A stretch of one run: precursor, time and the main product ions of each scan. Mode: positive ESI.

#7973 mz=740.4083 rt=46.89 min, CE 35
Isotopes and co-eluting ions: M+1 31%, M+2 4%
m/z 234.9601[9];235.9418[5];249.0244[5];278.8576[8];280.0436[4];293.0086[4];294.1169[3];323.0801[6];324.0004[3];334.8362[6];335.9786[5];336.9800[7];338.1242[3];367.0985[6];378.9858[3];379.9916[3];380.9426[3];382.0273[5];410.7709[3];411.9817[4];425.0762[4];555.5182[3];646.0295[5];660.3439[4];686.3521[4];687.0864[33];688.0743[100];723.1480[13].

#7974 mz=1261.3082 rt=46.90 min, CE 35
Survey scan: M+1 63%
m/z 758.8965[44];908.9824[92];1185.6431[32];1243.3066[100].

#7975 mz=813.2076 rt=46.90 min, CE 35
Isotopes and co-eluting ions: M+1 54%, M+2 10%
m/z 271.1131[36];286.1116[3];301.1638[22];367.1910[3];371.7056[2];388.3827[2];403.3053[3];432.9583[5];455.9445[3];475.4579[5];505.1438[6];519.1547[100];547.2791[3];549.0841[70];564.9899[5];621.3832[5];633.0538[5];636.8013[7];637.4903[11];645.1475[5];650.5414[11];651.2695[24];663.1752[5];678.7567[4];681.1781[71];769.5783[6];794.6466[13];795.3918[11].

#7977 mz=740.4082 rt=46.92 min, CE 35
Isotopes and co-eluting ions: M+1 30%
m/z 235.1562[10];236.2168[2];248.9589[4];250.1068[3];278.7067[4];279.9550[5];292.9593[3];294.1136[3];321.8968[4];323.0677[5];324.1114[3];335.2350[3];336.1724[3];338.0240[2];367.2050[4];368.0861[3];381.0548[3];382.1731[4];423.5197[3];424.3187[2];426.0360[3];512.0337[3];599.9651[4];646.1078[4];660.1116[6];687.0643[15];687.9686[100];723.2811[11].

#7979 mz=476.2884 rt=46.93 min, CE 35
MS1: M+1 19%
m/z 146.9830[3];190.9521[4];235.0111[6];278.9057[5];322.9696[4];398.8667[4];441.0370[100];457.9553[2];459.0159[5].

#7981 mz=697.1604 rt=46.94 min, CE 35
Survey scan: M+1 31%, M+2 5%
m/z 302.0364[6];317.1118[100];318.1237[22];479.1003[4];521.0701[4];565.1266[34];566.1668[12];611.1039[11];612.1225[4];653.1225[2].

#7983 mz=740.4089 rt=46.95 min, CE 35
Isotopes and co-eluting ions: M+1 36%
m/z 234.9854[11];235.9643[4];247.0760[3];248.9913[4];250.0384[3];278.7701[6];279.9327[2];293.0067[4];293.9676[4];322.9393[4];323.9243[4];337.0304[3];338.0187[3];367.1179[2];378.9698[3];379.9231[3];381.0961[2];467.7881[2];511.8947[2];555.3969[3];599.2346[3];599.9996[6];644.1825[4];646.1706[4];660.1269[6];687.0864[25];688.1096[100];723.2374[11].

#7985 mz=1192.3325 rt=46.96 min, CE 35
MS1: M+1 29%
m/z 559.4390[47];750.2946[54];925.8268[79];997.9341[36];1168.6895[100].

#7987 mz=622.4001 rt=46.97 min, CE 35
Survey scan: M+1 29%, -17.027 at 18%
m/z 220.8836[3];265.0739[5];309.0017[4];322.6561[3];353.2044[3];397.0084[3];517.0219[2];561.2060[3];604.6614[22];605.3148[100].

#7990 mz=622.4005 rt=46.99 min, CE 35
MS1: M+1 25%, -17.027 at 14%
m/z 221.0311[3];265.1065[3];309.1202[4];353.0506[4];397.1382[4];517.1566[3];561.1960[3];605.1511[100].

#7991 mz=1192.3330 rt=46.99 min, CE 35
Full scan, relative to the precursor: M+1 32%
m/z 774.2553[73];1013.8733[96];1058.7000[46];1148.3151[100].

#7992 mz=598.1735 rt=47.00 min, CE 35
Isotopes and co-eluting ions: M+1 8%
m/z 288.1995[3];301.1830[68];302.1159[100];303.0773[78];304.1401[69];434.2294[3];435.1652[5];436.3062[9];462.9944[5];464.1295[31];465.1498[32];466.0909[83].

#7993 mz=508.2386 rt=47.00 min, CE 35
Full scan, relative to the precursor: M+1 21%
m/z 223.0247[23];252.8418[21];324.1769[29];344.3337[21];345.2450[16];346.1494[32];376.2346[14];393.6866[16];406.8225[26];420.4745[18];426.3451[18];436.3729[59];449.1776[16];451.0672[84];452.3545[29];463.0723[30];464.4787[31];479.4286[25];480.5427[64];481.2818[61];490.0221[100];491.4687[30].

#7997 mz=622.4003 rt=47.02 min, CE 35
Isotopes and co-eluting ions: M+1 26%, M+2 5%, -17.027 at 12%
m/z 221.1080[3];265.0442[3];309.0763[4];353.2191[3];397.1527[3];517.3036[3];561.2678[3];605.1901[100].

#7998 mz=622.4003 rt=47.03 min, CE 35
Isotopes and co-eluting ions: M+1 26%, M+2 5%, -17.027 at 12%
m/z 221.0797[2];265.0222[3];309.0664[2];398.1477[2];518.1856[3];562.3317[3];605.4860[12];606.2033[100];609.0312[6].

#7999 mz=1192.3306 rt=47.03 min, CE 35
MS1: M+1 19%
m/z 440.2861[33];542.2642[33];571.1558[100];943.4351[54];1012.3296[68].

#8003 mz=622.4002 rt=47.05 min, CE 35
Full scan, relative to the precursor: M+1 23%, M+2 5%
m/z 221.1222[2];265.0591[2];309.1443[4];310.0587[3];398.1295[2];442.2359[2];562.2114[4];605.6596[42];606.3141[100].

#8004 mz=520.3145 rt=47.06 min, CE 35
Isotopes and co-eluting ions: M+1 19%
m/z 190.9671[7];235.0885[11];278.9486[6];322.9775[6];366.9422[6];442.9098[2];484.9915[100].

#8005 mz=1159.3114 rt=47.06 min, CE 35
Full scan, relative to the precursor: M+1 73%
m/z 576.4988[40];818.7751[100];933.0919[59];979.5339[28];997.8729[94];1027.6758[28];1114.7322[54].

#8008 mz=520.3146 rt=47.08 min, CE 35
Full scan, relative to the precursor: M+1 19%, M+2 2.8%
m/z 191.0467[8];234.9958[10];279.0135[8];322.9296[5];367.0080[7];443.0259[3];484.9839[100].

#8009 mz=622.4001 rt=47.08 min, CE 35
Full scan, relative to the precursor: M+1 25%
m/z 265.0647[3];309.1381[3];310.1328[2];518.3066[2];562.2587[4];605.7099[26];606.3309[100].

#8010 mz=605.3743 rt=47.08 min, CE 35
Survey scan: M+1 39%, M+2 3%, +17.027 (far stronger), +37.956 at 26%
m/z 219.1352[58];220.7851[12];260.8939[30];264.9689[22];278.7397[30];320.1728[12];322.9373[32];339.0203[16];353.1975[45];357.4423[33];374.1567[32];385.1312[20];436.1677[14];455.0677[24];473.2828[27];485.2880[42];495.9185[29];545.3121[50];561.3755[36];569.5657[24];577.2126[16];578.5601[55];586.0092[56];587.3919[100];588.4013[77].

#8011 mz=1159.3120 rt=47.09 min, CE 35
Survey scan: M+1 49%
m/z 763.5402[100];807.5762[61];864.2765[92];889.3151[33].

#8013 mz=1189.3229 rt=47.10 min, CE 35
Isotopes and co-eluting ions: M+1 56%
m/z 1157.8958[100];1171.1489[69].

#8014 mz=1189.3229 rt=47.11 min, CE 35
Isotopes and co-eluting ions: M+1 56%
m/z 361.1359[23];581.2479[98];613.1182[23];668.9498[27];1002.5667[51];1003.5270[24];1026.1248[40];1058.4517[75];1059.5303[43];1114.0013[63];1146.8048[100].

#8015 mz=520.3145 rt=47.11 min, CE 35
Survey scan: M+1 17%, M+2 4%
m/z 190.9881[9];234.9860[11];279.0241[8];322.8988[5];367.0056[7];443.0508[2];484.9914[100].

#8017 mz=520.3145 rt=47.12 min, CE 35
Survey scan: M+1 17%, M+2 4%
m/z 191.0214[7];192.0519[4];234.9984[8];236.0784[6];278.8999[6];280.0118[7];323.1069[4];324.1401[4];366.3984[3];367.1993[2];368.1178[6];443.8489[4];485.4280[30];486.1132[100].

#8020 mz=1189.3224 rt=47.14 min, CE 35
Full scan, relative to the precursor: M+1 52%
m/z 401.1660[9];535.2280[19];581.4641[15];664.6286[18];745.4518[15];854.3329[25];973.6174[16];1028.5900[18];1172.3973[100];1173.7830[20].

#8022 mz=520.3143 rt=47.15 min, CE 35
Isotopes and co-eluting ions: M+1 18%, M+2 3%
m/z 190.9118[6];192.0493[5];234.9169[7];236.0294[8];278.9839[4];280.0441[5];323.0206[3];324.0137[3];367.1362[3];368.0271[4];444.1174[3];485.4136[26];486.0355[100].

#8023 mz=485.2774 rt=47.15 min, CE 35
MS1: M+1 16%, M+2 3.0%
m/z 144.8851[17];147.0354[97];179.0782[11];189.0197[53];191.1918[59];233.2623[12];235.0096[100];265.2845[12];266.7053[11];277.0049[8];279.1085[27];305.0839[5];323.1882[16];333.1733[8];346.0914[6];364.0862[5];365.2813[9];366.9617[13];371.7787[11];373.4178[12];408.7870[10];425.2452[13];429.0840[6];441.3590[13];443.7462[15];457.2271[21];467.1171[26];468.3094[8].

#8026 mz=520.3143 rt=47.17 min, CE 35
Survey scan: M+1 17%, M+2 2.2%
m/z 148.0367[2];190.9996[5];192.0597[5];234.9058[7];236.0558[7];279.2280[4];280.0681[4];322.9911[3];324.0982[4];367.0590[2];368.0509[5];444.0179[2];485.3623[23];486.0588[100].

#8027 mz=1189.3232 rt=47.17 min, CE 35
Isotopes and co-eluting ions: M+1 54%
m/z 589.3322[38];724.4893[26];746.4558[24];852.5659[30];856.2932[18];983.2183[30];1026.4478[100];1101.0654[15];1153.6788[26];1171.4250[33].

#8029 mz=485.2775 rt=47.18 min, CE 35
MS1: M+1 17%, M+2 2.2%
m/z 147.0105[45];189.0190[8];191.0121[100];203.2289[8];235.0569[57];271.0520[5];272.8598[11];276.9907[19];278.8586[22];281.3311[7];300.3003[10];311.0887[14];317.0554[7];321.1406[9];322.8982[28];333.0027[5];335.1403[6];336.1477[8];354.8237[6];365.1511[11];367.0389[6];399.3714[22];443.2252[15];448.8456[5];458.4436[5];467.3037[24];468.3647[8];470.2982[10].

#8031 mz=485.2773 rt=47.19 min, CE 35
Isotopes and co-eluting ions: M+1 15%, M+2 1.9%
m/z 147.0354[88];151.0933[8];189.0707[14];190.9370[58];233.1084[15];235.1039[100];240.0559[9];259.2270[6];267.1304[13];279.0956[40];293.0836[6];304.0812[6];307.0754[9];311.0829[8];321.2323[25];329.3562[7];346.2217[7];347.1937[8];356.0830[7];367.0750[55];380.8461[16];411.0722[11];425.1172[15];449.1384[12];457.2996[37];467.5245[37];468.4500[18];476.1394[8].

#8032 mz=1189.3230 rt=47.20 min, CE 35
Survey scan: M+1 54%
m/z 601.4067[100];690.1951[41];709.3565[28];749.2310[30];1015.7524[95];1028.4210[21];1059.1052[41];1062.1754[50];1129.1219[90].

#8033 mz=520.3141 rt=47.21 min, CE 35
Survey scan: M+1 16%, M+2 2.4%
m/z 190.8902[4];191.9794[3];192.9624[5];234.8726[4];235.9659[3];237.0610[7];278.9047[3];279.9979[2];281.0398[5];322.8383[3];324.9542[3];367.0150[3];368.3082[3];369.1494[3];486.3436[17];487.0247[100].

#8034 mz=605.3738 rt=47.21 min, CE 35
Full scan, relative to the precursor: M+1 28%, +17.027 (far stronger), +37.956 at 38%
m/z 252.1160[11];265.1960[14];271.2612[11];273.0540[9];275.1286[26];309.2800[16];326.9723[11];332.9753[32];352.9497[17];357.1873[32];366.8110[9];387.3606[16];397.0026[49];407.2321[10];425.1512[10];441.2016[12];473.2243[9];519.0359[9];531.1393[18];544.6362[12];549.4773[9];559.3617[11];561.3585[25];573.1667[18];575.4799[14];587.3952[100];588.7933[16];591.1783[11].

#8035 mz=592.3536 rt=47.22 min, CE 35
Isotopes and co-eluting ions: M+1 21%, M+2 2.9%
m/z 190.9537[9];207.1246[4];235.1944[15];265.0587[4];278.9127[13];295.0381[3];297.0985[2];309.1851[3];323.1290[16];341.2129[3];367.1165[12];383.0423[3];410.9117[9];455.1850[7];473.1795[5];529.0137[14];574.6255[9];575.2463[100].

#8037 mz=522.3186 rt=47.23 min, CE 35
m/z 191.0471[4];192.0937[2];193.0285[4];234.9821[3];236.0437[4];237.0278[8];278.8826[3];280.0177[4];280.9797[4];325.0864[4];367.1511[3];368.9770[4];445.0687[2];486.4221[15];487.0816[100].

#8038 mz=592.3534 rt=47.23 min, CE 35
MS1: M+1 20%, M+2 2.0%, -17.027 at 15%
m/z 190.9493[7];235.0137[20];264.9923[2];279.0892[11];309.1444[3];322.3139[2];322.9928[17];341.2407[3];367.1292[12];382.8497[3];385.2237[2];410.9339[8];455.0123[7];473.2115[6];517.2341[2];528.9514[17];575.1240[100].

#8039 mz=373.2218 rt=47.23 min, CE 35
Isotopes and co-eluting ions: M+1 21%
m/z 121.0703[17];147.1245[9];153.9117[29];165.2118[7];168.1869[16];193.0464[9];211.0597[28];230.9345[20];253.0283[11];268.2198[15];270.1255[18];281.3241[26];291.2419[20];292.2462[13];304.9167[20];311.3114[18];313.3032[60];317.2542[24];327.3079[30];329.9694[14];331.1858[9];337.0851[17];345.3039[15];346.3093[23];355.1193[100];358.9956[19];364.4461[16];371.1373[18].

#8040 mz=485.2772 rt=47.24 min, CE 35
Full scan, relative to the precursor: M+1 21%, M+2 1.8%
m/z 147.0953[7];147.8852[21];191.1076[15];234.2374[22];235.0007[15];236.1826[10];278.9359[9];280.0021[7];283.0566[7];315.1960[9];325.1536[8];337.1750[13];338.7145[8];343.1207[13];357.2681[9];370.1818[24];384.1908[100];394.4077[7];407.9713[16];410.0517[9];412.1219[9];421.9309[16];437.7287[12];455.3761[15];459.4184[16];468.0764[74];468.8681[12];471.0040[12].

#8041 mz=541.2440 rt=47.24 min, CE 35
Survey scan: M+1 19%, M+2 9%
m/z 361.2647[4];403.2990[2];405.2024[100];412.1780[4];499.4337[3];505.2433[2];523.2533[34].

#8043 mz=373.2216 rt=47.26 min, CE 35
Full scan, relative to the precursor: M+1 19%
m/z 154.1182[6];189.1411[7];201.1786[4];211.1336[46];212.1332[11];236.2169[5];261.0734[11];287.0395[20];293.0664[7];295.0170[21];299.0488[4];313.2170[6];317.3306[5];319.1941[7];327.1076[5];328.2796[5];329.1676[14];331.4096[6];337.1973[32];341.0439[26];344.0659[5];345.2245[20];346.3861[9];355.0255[100];356.6521[4];357.3560[4];358.2176[11];359.3675[4].

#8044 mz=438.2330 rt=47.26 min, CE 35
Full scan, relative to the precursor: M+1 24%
m/z 133.0266[3];144.9852[10];241.2146[16];248.2238[3];269.9583[10];275.9650[8];285.0720[7];288.7618[5];290.1209[5];294.9261[47];299.3543[5];301.1352[12];305.7675[3];355.1405[3];359.2150[5];366.2409[8];367.1257[7];378.1350[24];382.3716[4];395.1635[100];396.9437[11];402.2909[8];407.2284[8];410.3064[5];420.1565[48];421.5040[4];423.2507[14];424.1665[6].

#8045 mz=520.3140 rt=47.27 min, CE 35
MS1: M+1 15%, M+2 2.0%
m/z 190.8399[4];191.9102[3];193.0032[5];234.9909[4];236.1932[3];237.0940[5];279.0644[3];281.0965[5];324.9401[3];367.0551[2];367.8635[2];368.9387[4];444.9693[3];484.9009[2];486.4715[19];487.1642[100].

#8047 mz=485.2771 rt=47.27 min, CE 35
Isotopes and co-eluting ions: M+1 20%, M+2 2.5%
m/z 191.0715[20];202.0054[20];203.0506[23];236.2076[13];239.2176[11];266.0919[11];278.9784[11];280.0467[8];295.3010[12];306.2693[12];313.0432[11];324.2790[41];353.2253[28];357.2437[8];360.9980[21];369.0733[7];384.1465[56];385.1430[8];417.3088[12];426.3494[43];427.3957[16];437.8817[80];439.2193[41];442.1479[13];454.3256[10];455.1724[10];458.9464[29];468.1103[100].

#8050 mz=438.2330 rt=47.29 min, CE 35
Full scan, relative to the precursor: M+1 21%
m/z 149.8790[5];161.1526[5];167.2050[5];168.9109[8];187.0292[6];200.9893[5];205.1149[17];241.1426[60];256.0693[4];287.1812[5];288.2629[18];289.2364[14];294.9099[100];306.0748[7];329.2461[7];333.3990[9];349.0087[6];378.1360[7];394.2586[5];395.2290[66];403.2706[5];407.4496[7];409.4062[8];410.1348[23];411.3132[10];420.2821[63];421.2961[34];428.4481[4].

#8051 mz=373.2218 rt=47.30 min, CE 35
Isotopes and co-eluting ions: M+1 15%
m/z 123.1435[8];173.8003[5];175.1225[5];206.1326[10];211.1924[28];221.2709[7];261.1762[6];270.9112[6];297.0095[6];302.2570[4];303.0675[7];307.2570[8];313.0969[59];313.9306[4];315.3524[7];317.1993[16];323.0738[10];328.2626[4];336.3195[5];337.3925[5];341.1570[14];343.2304[12];344.8696[8];346.2301[6];355.0379[100];356.2559[14];358.3772[5];363.8148[6].

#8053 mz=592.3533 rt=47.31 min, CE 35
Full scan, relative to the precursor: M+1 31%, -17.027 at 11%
m/z 191.0523[7];207.0594[3];234.9702[20];251.1664[2];279.0900[14];295.0157[2];323.0239[21];367.1580[12];411.1268[7];455.0101[6];473.2411[5];499.2101[2];528.5450[5];529.1547[12];575.0558[100].

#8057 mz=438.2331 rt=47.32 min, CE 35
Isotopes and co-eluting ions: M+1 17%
m/z 127.0575[4];132.8458[5];157.1645[8];175.0743[7];179.0146[4];195.1032[4];202.9332[10];222.8156[30];241.0452[63];258.7234[76];270.9260[4];277.1950[5];288.8713[41];295.0316[100];301.1792[6];357.2087[7];377.3055[6];394.1003[6];394.7040[4];395.4071[24];402.2797[6];410.2115[8];411.3094[6];419.8638[50];420.6777[50];421.4426[7];423.2391[6];429.1239[7].

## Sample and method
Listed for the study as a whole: Petroselinum crispum, blank sample
Acquired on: LTQ-FT (Thermo Fisher Scientific)
Run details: cultivar: Paramount; tissue: shoot; treatment: greenhouse grown; organism: Petroselinum crispum
Data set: LC-MS analysis of parsley
Accession: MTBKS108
